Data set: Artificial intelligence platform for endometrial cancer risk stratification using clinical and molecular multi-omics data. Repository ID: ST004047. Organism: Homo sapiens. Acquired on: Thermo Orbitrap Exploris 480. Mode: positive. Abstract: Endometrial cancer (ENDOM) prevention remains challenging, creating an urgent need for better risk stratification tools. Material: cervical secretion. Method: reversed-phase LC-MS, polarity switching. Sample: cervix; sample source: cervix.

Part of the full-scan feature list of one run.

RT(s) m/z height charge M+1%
43 134.019 2.0e6 - -
43 125.021 1.8e6 - -
43 164.029 1.5e6 - -
43 316.982 1.2e6 - -
43 261.088 1.2e6 - -
43 205.068 1.1e6 - -
43 227.944 9.6e5 - -
43 228.037 9.4e5 - -
43 177.025 8.4e5 - -
43 150.014 7.7e5 - -
43 214.006 4.0e6 - -
43 169.058 3.8e6 - -
43 176.041 3.5e6 - -
43 83.022 2.7e6 - -
43 151.048 1.9e6 - -
43 207.972 1.7e6 - -
43 287.900 1.4e6 - -
43 343.862 1.2e6 - -
43 198.085 9.7e5 - -
43 287.244 9.4e5 - -
43 374.941 8.6e5 - -
43 303.874 7.9e5 - -
43 285.996 6.1e5 - -
43 410.759 6.0e5 - -
43 361.003 5.5e5 - -
43 332.956 5.0e5 - -
43 146.982 3.8e5 - -
44 160.034 4.4e6 - -
44 192.024 3.9e6 - -
44 182.058 3.8e6 - -
44 206.055 3.1e6 - -
44 271.965 2.8e6 - -
44 152.032 2.2e6 - -
44 285.903 2.0e6 - -
44 263.074 1.7e6 - -
44 194.139 1.4e6 - -
44 287.939 1.4e6 - -
44 345.859 1.4e6 - -
44 229.980 1.2e6 - -
44 301.877 1.1e6 - -
44 103.039 1.0e6 - -
44 74.097 1.0e6 - -
44 273.962 9.4e5 - -
44 403.817 9.2e5 - -
44 233.063 8.9e5 - -
44 181.008 7.6e5 - -
44 185.990 7.0e5 - -
44 232.061 6.3e5 - -
44 417.794 6.0e5 - -
44 222.029 5.8e5 - -
44 185.032 5.6e5 - -
44 289.936 5.2e5 - -
44 163.978 5.1e5 - -
44 119.018 4.8e5 - -
44 363.829 4.3e5 - -
44 421.788 4.1e5 - -
44 245.100 4.0e5 - -
44 651.625 3.9e5 - -
44 347.856 3.5e5 - -
45 133.080 3.7e6 - -
45 244.079 2.8e6 - -
45 170.042 2.7e6 - -
45 146.117 2.5e6 - -
45 197.981 2.2e6 - -
45 585.117 2.0e6 - -
45 814.390 1.9e6 - -
45 504.629 1.9e6 - -
45 160.097 1.9e6 - -
45 404.686 1.7e6 - -
45 406.132 1.5e6 - -
45 830.363 1.4e6 - -
45 176.128 1.4e6 - -
45 354.077 1.2e6 - -
45 361.833 1.2e6 - -
45 640.515 1.2e6 - -
45 423.064 1.2e6 - -
45 832.361 1.1e6 - -
45 359.835 1.1e6 - -
45 129.066 1.1e6 - -
45 535.708 1.1e6 - -
45 477.750 1.0e6 - -
45 419.791 8.9e5 - -
45 223.946 8.8e5 - -
45 595.664 8.4e5 - -
45 601.090 8.1e5 - -
45 493.723 8.1e5 - -
45 568.185 8.1e5 - -
45 330.753 8.0e5 - -
45 596.533 7.8e5 - -
45 475.752 7.5e5 - -
45 537.706 7.4e5 - -
45 539.702 7.3e5 - -
45 290.766 7.1e5 - -
45 260.053 7.0e5 - -
45 207.998 6.9e5 - -
45 212.839 6.8e5 - -
45 422.657 6.8e5 - -
45 593.667 6.7e5 - -
45 502.632 6.6e5 - -
45 422.106 6.5e5 - -
